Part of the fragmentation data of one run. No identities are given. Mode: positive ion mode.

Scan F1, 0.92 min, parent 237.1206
mz        INTENSITY
===================
95.0430   13
111.0957  13
114.0518  17
125.0692  13
128.0729  19
134.0766  15
136.0728  12
137.1053  37
139.0867  17
142.0476  40
147.0903  22
153.0341  17
156.9994  13
165.9370  11
166.0883  95
176.0786  12
178.1239  13
180.9084  17
184.9661  17
190.1109  15
191.1173  34
192.0642  100
212.0592  21
218.0890  52
219.0893  20
221.1107  10
229.1618  15
233.0383  14
237.1230  14

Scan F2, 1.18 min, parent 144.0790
mz        INTENSITY
===================
84.9570   13
109.0245  7
117.0732  10
118.0328  13
122.0228  11
127.0719  6
128.0316  8
134.0293  8
138.0382  7
144.0786  100

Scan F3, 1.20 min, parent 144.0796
mz        INTENSITY
===================
84.9608   10
91.0519   10
98.0587   10
102.0422  6
105.9304  5
117.0717  12
118.0617  13
119.0660  8
125.0168  10
125.9844  7
129.0236  7
141.0240  11
144.0778  100

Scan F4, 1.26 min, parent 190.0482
mz        INTENSITY
===================
113.0903  6
116.0584  5
125.0925  5
143.0827  6
144.0352  5
147.0364  5
149.0101  6
157.0056  7
162.0539  41
162.0907  9
163.0563  11
175.0881  6
179.0312  4
190.0480  100

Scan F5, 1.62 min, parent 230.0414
mz        INTENSITY
===================
100.0707  4
105.0714  11
144.0786  12
150.0324  6
152.9996  3
162.0497  5
165.1245  4
176.9767  4
178.0029  5
189.0734  4
191.0545  5
196.1207  7
211.0633  6
230.0434  100

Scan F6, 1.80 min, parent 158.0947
mz        INTENSITY
===================
78.9975   8
86.0966   6
88.9363   8
88.9918   10
90.9473   7
115.9984  7
133.9795  9
139.0340  6
142.9914  8
143.0730  38
158.0961  100

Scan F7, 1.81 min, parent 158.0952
mz        INTENSITY
===================
90.9453   6
100.0665  10
116.0571  10
117.0542  14
118.0615  8
124.9915  10
128.9489  8
141.0632  10
143.0713  21
158.0932  100

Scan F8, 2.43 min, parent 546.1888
mz        INTENSITY
===================
81.0674   2
83.0848   8
86.0947   2
123.0669  4
126.0905  3
138.0904  7
147.0530  2
163.0648  2
163.0850  6
165.0681  2
177.0513  2
195.0098  3
228.0810  3
234.1061  3
239.0204  3
281.0617  2
303.0364  2
312.0570  2
313.1210  2
327.0847  3
340.0576  5
343.0768  2
344.0603  6
357.0894  5
358.0741  4
372.0453  2
385.0829  41
386.0808  9
403.0971  100
404.0942  28
405.1069  6
407.0807  6
409.0959  2
529.1687  2
544.1748  2
546.1869  17

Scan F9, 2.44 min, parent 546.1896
mz        INTENSITY
===================
83.0847   3
126.0901  5
138.0883  4
163.0827  3
385.0848  14
386.0843  5
403.0959  100
404.0965  21
405.0872  6
407.0913  3
544.1783  2
546.1904  34

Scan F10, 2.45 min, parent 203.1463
mz        INTENSITY
===================
79.0495   11
83.0831   38
86.0924   7
108.0782  73
121.0801  8
122.0954  17
126.0899  100
127.0955  8
132.0779  9
133.0741  7
134.0890  28
135.0857  7
136.0688  8
140.0910  11
145.0893  8
147.0812  12
150.0858  9
151.0973  11
160.0732  23
161.1048  5
166.0802  6
167.0910  7
168.0991  16
169.1097  7
173.0761  8
176.0670  6
177.1006  8
178.0462  10
178.0867  5
179.0921  8
180.1005  16
194.0999  5
197.0446  8
203.1463  94

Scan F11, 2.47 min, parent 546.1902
mz        INTENSITY
===================
83.0845   2
126.0896  5
138.0893  5
163.0867  2
385.0846  17
386.0820  4
403.0957  100
404.0974  24
405.0936  5
407.0844  2
544.1684  3
546.1913  28

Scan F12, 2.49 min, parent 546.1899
mz        INTENSITY
===================
83.0850   3
126.0902  5
138.0903  3
163.0852  3
357.0905  3
385.0841  19
386.0835  4
403.0956  100
404.0968  19
405.0931  7
546.1898  29

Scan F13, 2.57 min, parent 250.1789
mz        INTENSITY
===================
101.0595  10
105.0665  8
117.0643  7
119.0384  9
120.0790  13
127.0734  11
143.0798  13
146.9949  12
150.1245  6
151.1388  10
153.0663  7
156.0818  6
160.0807  7
161.0898  13
162.0751  9
174.0861  5
178.1035  10
180.0506  6
181.0816  4
203.1191  5
205.1021  4
209.1324  7
212.1553  7
232.1012  5
235.1305  9
240.0170  8
250.1818  100

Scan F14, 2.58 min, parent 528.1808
mz        INTENSITY
===================
96.0857   13
97.0274   15
128.0592  13
138.0871  21
145.1015  17
147.1171  19
159.0915  12
166.0823  41
170.1027  13
182.0843  18
195.0084  21
206.1148  16
215.1404  35
217.1102  27
226.1300  13
229.1231  13
229.1644  13
248.0916  12
261.1069  18
262.1178  15
274.1099  15
294.0839  13
325.0761  23
326.0458  14
331.1555  18
342.1129  13
354.0330  15
371.0699  13
385.0948  12
401.1945  14
403.0948  13
407.1999  13
412.1165  20
510.1472  14
526.2681  14
528.1760  100

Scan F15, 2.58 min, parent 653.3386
mz        INTENSITY
===================
81.0357   6
99.0631   5
116.0730  6
120.0783  5
122.0305  6
164.0722  6
169.0711  7
175.0864  6
177.0853  7
177.1227  7
178.0643  7
183.0965  5
234.1140  5
237.0876  6
254.0947  6
259.0950  6
262.0563  8
276.1659  6
283.0067  6
331.1547  8
341.0767  6
446.1680  6
448.0222  6
459.2040  6
469.1893  6
483.0391  8
483.0610  9
488.2018  6
504.1555  6
540.7206  5
580.7098  5
591.2847  8
648.8441  5
650.2621  7
651.2678  5
653.3381  100

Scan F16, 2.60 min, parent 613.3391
mz        INTENSITY
===================
114.0637  19
129.0997  30
136.0790  19
159.0934  15
160.0268  17
163.0982  16
168.1033  18
173.1315  16
179.0735  17
185.1298  15
188.0711  17
193.0616  21
193.0978  15
202.1181  15
203.1355  14
214.0485  19
214.1496  14
219.1137  16
223.1244  19
242.0858  19
260.0751  16
269.0260  18
278.0993  15
291.1723  14
292.0885  14
297.1029  22
325.0531  14
340.2424  21
351.1298  18
395.2041  20
498.6763  20
542.2938  17
556.3110  15
574.2957  18
611.0992  22
613.3442  100

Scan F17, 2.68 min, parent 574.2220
mz        INTENSITY
===================
126.0900  3
163.0853  5
357.0898  2
385.0865  13
386.0850  3
403.0964  100
404.0995  20
405.0966  6
431.1310  3
574.2220  12

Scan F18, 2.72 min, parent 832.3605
mz        INTENSITY
===================
159.0832  4
177.0986  4
180.1006  26
243.1866  4
257.1501  4
273.1584  5
285.1304  4
285.1592  4
288.0295  15
291.1722  8
303.1663  6
304.1706  6
305.1827  6
316.0317  4
341.0574  8
342.0397  6
342.1542  4
347.1567  5
358.0896  4
385.0876  4
403.0955  19
404.0958  6
432.2226  5
450.2059  4
467.1445  5
468.1576  4
523.1691  4
528.1804  4
540.1779  100
541.1754  21
542.1861  13
543.1913  5
578.2513  4
616.2677  4
830.3432  13
832.3583  38

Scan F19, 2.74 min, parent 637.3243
mz        INTENSITY
===================
126.0864  5
133.0870  5
136.0713  7
180.0967  8
196.0959  5
197.1066  5
198.1124  4
208.1111  9
209.1106  3
210.1146  5
211.1226  11
225.1367  9
226.1433  4
239.1516  6
244.0919  4
255.1129  4
269.1282  18
270.1375  11
271.1408  16
272.1479  8
283.1461  6
284.1499  14
285.1626  16
286.1610  4
292.0934  4
298.1703  5
305.1874  4
329.1466  6
330.1465  4
343.1635  83
344.1278  6
344.1722  100
345.1772  23
469.2544  4
470.2530  5
637.3237  84

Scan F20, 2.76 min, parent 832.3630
mz        INTENSITY
===================
124.0748  3
126.0912  4
138.0899  3
162.0919  2
180.1013  100
181.1052  10
201.0917  2
303.1711  19
304.1708  4
305.1880  8
306.1844  3
367.1019  2
403.0953  2
528.1818  2
530.1960  9
541.1831  2

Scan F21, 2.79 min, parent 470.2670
mz        INTENSITY
===================
83.0865   6
108.0795  7
110.0685  10
124.0738  9
126.0902  9
127.0985  4
136.0849  7
152.0696  3
156.0755  10
166.0830  8
169.0943  6
180.1011  5
182.0742  5
183.0914  7
194.0797  3
195.1009  4
197.1053  6
199.1207  6
211.1181  9
212.1313  7
213.1348  6
245.1397  4
256.1210  6
269.1225  4
271.1429  13
272.1530  11
285.1609  28
286.1681  5
303.1667  5
344.1725  16
345.1795  45
346.1870  4
425.0599  5
468.2601  5
468.3049  17
470.2665  100

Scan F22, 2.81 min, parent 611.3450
mz        INTENSITY
===================
108.0779  25
120.0806  13
126.0905  24
168.1017  27
178.0812  19
180.1015  65
196.0798  14
198.1099  23
211.1223  81
212.1246  14
224.1307  18
225.1375  24
226.1432  13
229.0468  23
258.1299  16
270.1345  15
271.1434  25
285.1627  15
289.1548  15
301.1535  22
303.1707  57
319.1672  15
321.1821  32
329.1434  32
331.1601  19
343.1649  92
344.1710  71
345.1721  35
408.2215  16
468.2473  80
469.2509  32
591.3153  28
593.3375  100
594.3391  52
608.3339  14
611.3364  85

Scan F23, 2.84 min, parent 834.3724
mz        INTENSITY
===================
120.0801  4
121.0874  3
138.0902  3
180.1009  100
181.1045  11
303.1697  12
305.1853  17
306.1894  3
530.1945  12
531.1941  3
834.3724  7

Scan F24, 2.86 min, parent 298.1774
mz        INTENSITY
===================
83.0837   57
93.0508   4
117.0777  5
118.0638  5
120.0813  10
126.0904  100
127.0910  17
133.0850  5
150.0741  5
152.0696  9
160.0801  8
166.0851  9
174.1178  5
178.0866  9
180.0997  12
193.7885  5
196.0988  7
197.1080  9
198.1129  8
209.1048  14
210.1163  15
211.1217  32
212.1284  20
213.1409  11
223.1188  5
225.1351  10
226.1399  8
237.1327  5
255.1532  7
270.1346  8
270.1614  5
272.1565  7
273.1585  7
285.1578  11
286.1632  9
287.1679  7

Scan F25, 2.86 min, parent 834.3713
mz        INTENSITY
===================
120.0791  6
124.0731  3
126.0889  2
138.0904  4
180.1007  100
181.1035  16
303.1700  18
304.1751  5
305.1854  14
306.1859  2
530.1959  9
531.2015  3
540.1802  2
834.3648  3

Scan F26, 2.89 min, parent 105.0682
mz        INTENSITY
===================
79.0540   22
103.0523  14
105.0683  100

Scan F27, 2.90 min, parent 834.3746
mz        INTENSITY
===================
120.0790  2
180.1013  100
181.1041  11
305.1856  32
306.1889  6
530.1954  23
531.1991  6
834.3738  4

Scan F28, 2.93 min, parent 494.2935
mz        INTENSITY
===================
84.0824   15
91.0527   31
95.0568   16
95.0822   19
107.0841  13
117.0692  14
119.0840  14
126.0904  15
128.0585  13
133.0952  13
143.1154  14
151.0622  15
167.0845  13
171.8904  12
180.0775  13
180.0991  38
187.0834  15
212.0908  15
216.1028  13
227.1525  16
267.0937  13
344.1802  15
375.1253  15
396.3242  75
397.3242  17
398.3280  17
414.2519  15
414.3331  100
415.3346  28
416.3483  32
456.3071  14
471.0990  16
492.2132  37
492.2614  17
492.3218  29
494.2963  60

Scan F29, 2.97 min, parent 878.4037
mz        INTENSITY
===================
108.0767  3
136.0747  5
164.0806  2
172.0948  3
177.0494  4
178.0829  3
180.0994  12
183.0272  3
196.0953  20
197.0996  5
224.1283  100
225.1332  14
269.0768  3
301.1585  3
303.1703  7
323.0912  3
349.2106  50
350.2092  5
380.0770  3
403.0941  9
405.0910  3
424.1848  3
429.3106  3
437.2049  3
443.2066  3
461.2542  3
475.2349  3
486.1913  3
487.2496  4
510.2389  3
530.2040  7
812.2476  3
816.6190  4
832.3453  4
834.3777  4
841.2383  3

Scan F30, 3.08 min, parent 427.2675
mz        INTENSITY
===================
95.0859   18
99.0785   9
119.0746  9
131.0879  13
135.0743  16
137.0620  8
144.0842  10
145.0317  8
153.0392  10
157.0986  13
159.0803  9
161.1355  10
165.1241  9
180.1105  9
185.1335  8
198.1206  8
213.1624  8
232.0975  10
236.0348  8
250.1367  8
293.1819  10
301.1848  9
301.2159  13
302.1690  10
311.1920  12
335.1956  10
340.1576  8
340.2253  11
370.2559  8
389.2322  17
391.2208  10
395.2509  8
404.1903  8
414.3189  9
425.2495  19
427.2664  100

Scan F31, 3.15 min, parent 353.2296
mz        INTENSITY
===================
82.0770   14
85.0648   10
93.0683   10
95.0477   10
105.0597  14
107.0861  21
114.1014  13
118.0701  10
128.0607  12
128.0760  8
135.1253  8
145.0249  11
149.0621  14
153.0242  9
156.0792  20
159.1195  21
162.1272  11
189.1705  11
190.0858  9
211.1285  10
213.1269  13
219.1391  8
222.1460  11
237.1419  8
241.2031  9
256.0105  8
269.1112  9
282.1521  9
293.2009  9
315.1611  8
315.2054  18
329.0613  8
337.1824  8
351.1593  9
351.2122  19
353.2324  100

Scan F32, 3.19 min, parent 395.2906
mz        INTENSITY
===================
81.0688   44
83.0836   41
85.0643   38
87.0907   37
91.0527   100
95.0875   29
109.1023  46
121.0601  31
123.1168  38
126.0896  38
128.0624  37
147.1162  33
149.0918  31
154.0700  31
165.0856  32
166.0853  29
175.0383  33
180.0960  53
195.0871  35
201.0878  29
207.1513  35
212.1337  45
213.1598  42
224.0950  29
231.1360  35
241.1558  45
258.1579  31
315.1855  31
321.1943  53
330.2115  42
363.2995  45
377.2980  67
379.2835  38
381.2834  31
393.2234  45
395.2923  86

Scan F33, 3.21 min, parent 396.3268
mz        INTENSITY
===================
95.0817   2
98.0943   7
99.0969   2
129.0718  2
133.1052  2
134.1043  2
137.0941  3
145.0978  2
152.1638  2
157.0954  2
164.1395  3
166.1552  3
169.0955  2
178.1552  2
180.1100  2
206.1887  2
209.0926  2
209.1373  2
210.0408  3
217.1179  2
217.1961  2
260.2325  2
265.2024  3
271.2103  2
296.1655  2
327.2839  2
354.1830  2
359.2614  3
363.3023  2
379.2544  2
380.2907  3
380.3300  4
381.3071  2
382.3033  5
383.3158  3
396.3256  100

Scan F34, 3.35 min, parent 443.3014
mz        INTENSITY
===================
83.0496   46
121.0651  35
121.0984  31
135.1156  41
146.1043  30
185.1158  38
205.1597  37
207.1358  31
209.1522  38
211.1432  35
217.1506  30
221.1528  43
237.1539  62
257.1522  33
259.1752  38
261.1861  47
275.2002  49
277.2131  33
291.1945  33
353.2510  93
354.2584  33
369.2423  50
371.2589  59
387.2497  47
388.2465  41
389.2072  34
389.2696  85
390.2584  49
405.2624  52
407.2799  87
408.2870  45
423.2602  47
425.2891  100
426.2947  33
429.2573  46
441.3378  34

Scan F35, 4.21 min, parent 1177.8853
mz        INTENSITY
===================
135.1152  2
161.1313  3
163.1469  2
175.1471  3
195.1382  3
201.1633  3
215.1791  4
221.1530  2
229.1952  2
235.1667  2
243.2098  3
247.1705  3
261.1846  3
321.2572  3
339.2669  7
357.2794  100
358.2823  26
359.2853  2
375.2892  7
376.2938  2
785.5940  30
786.5991  14
787.5997  4

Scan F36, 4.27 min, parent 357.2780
mz        INTENSITY
===================
81.0629   7
91.0549   6
95.0816   9
96.0783   6
97.0955   6
107.0831  18
111.0797  6
119.0813  8
121.1011  7
131.0818  7
135.1154  8
145.0975  10
147.1082  9
149.0099  6
157.0968  7
163.1480  6
165.1248  8
175.1474  7
181.1134  9
195.1397  17
203.1840  6
215.1564  7
215.1783  6
221.1570  17
229.1619  8
235.1718  6
247.1662  9
261.1842  6
283.0484  6
285.2222  9
300.0990  6
308.1450  7
337.2463  16
339.2669  11
355.2590  16
357.2805  100

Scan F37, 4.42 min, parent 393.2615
mz        INTENSITY
===================
93.0715   6
105.0701  6
109.1004  6
120.0903  7
128.0560  4
141.0899  5
143.0843  7
146.9334  6
154.0780  5
166.0885  9
169.1236  4
189.0053  4
197.1286  5
238.0664  5
266.1253  6
275.1924  7
277.1492  4
279.7928  11
295.1468  5
310.2546  7
317.1369  9
330.1265  6
337.2400  8
337.2982  5
338.0640  3
346.7258  10
356.2679  6
357.2104  7
393.2588  100

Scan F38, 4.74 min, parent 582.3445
mz        INTENSITY
===================
81.0680   4
105.0674  6
107.0459  4
131.0449  3
135.1097  3
137.1321  3
140.0640  3
144.0446  5
162.0549  100
163.0589  10
165.0682  3
167.1056  3
183.1148  5
190.0466  9
190.1648  3
191.0451  3
191.0765  3
193.0539  3
195.1377  5
201.9189  3
208.0601  77
209.0644  4
209.0880  4
210.0639  3
213.1621  3
215.1696  3
217.1922  3
218.1925  3
223.1340  3
247.1662  4
275.2215  5
357.2805  14
359.3204  3
377.1536  3
395.2389  3
479.3628  4

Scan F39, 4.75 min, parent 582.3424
mz        INTENSITY
===================
75.0209   4
95.0828   9
99.0388   5
109.0982  11
116.0487  5
119.0846  5
134.0600  8
148.0830  5
162.0200  5
162.0549  100
163.0514  15
170.0933  4
190.0519  20
193.1255  5
200.0968  6
208.0607  89
209.0627  8
210.0658  5
240.2045  4
285.1212  4
289.1765  5
293.2068  8
303.1275  4
313.1356  6
357.2784  16
359.2870  5
364.2150  6
375.2824  5
390.2413  4
432.1464  8
443.2119  4
469.3222  4
474.0953  6
499.8216  5
563.4255  5
580.3500  9

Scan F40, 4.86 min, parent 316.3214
mz        INTENSITY
===================
97.0671   2
105.0279  2
105.0692  2
106.0844  2
109.1046  2
111.1220  2
157.0637  2
189.0870  3
194.9040  2
221.9823  2
225.1666  5
229.1252  2
241.0210  3
241.2010  3
254.2867  5
255.2802  2
256.0905  2
268.3052  10
269.1113  2
269.3012  3
271.2684  2
277.2254  3
280.2997  3
282.1660  3
287.2017  2
294.1868  3
297.0865  2
298.3126  100
299.3139  19
300.3133  3
301.0322  2
301.2660  3
302.1471  2
306.2005  5
306.6956  4
316.3230  97

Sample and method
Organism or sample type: Homo sapiens
Mass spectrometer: maXis
Study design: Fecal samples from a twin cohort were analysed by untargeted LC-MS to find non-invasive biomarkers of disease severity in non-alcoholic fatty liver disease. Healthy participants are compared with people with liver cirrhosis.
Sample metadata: material: feces; extract: methanol-water (1:1); method: reverse phase C18, ESI positive, maXis II; clinical group: liver cirrhosis
Data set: twin study
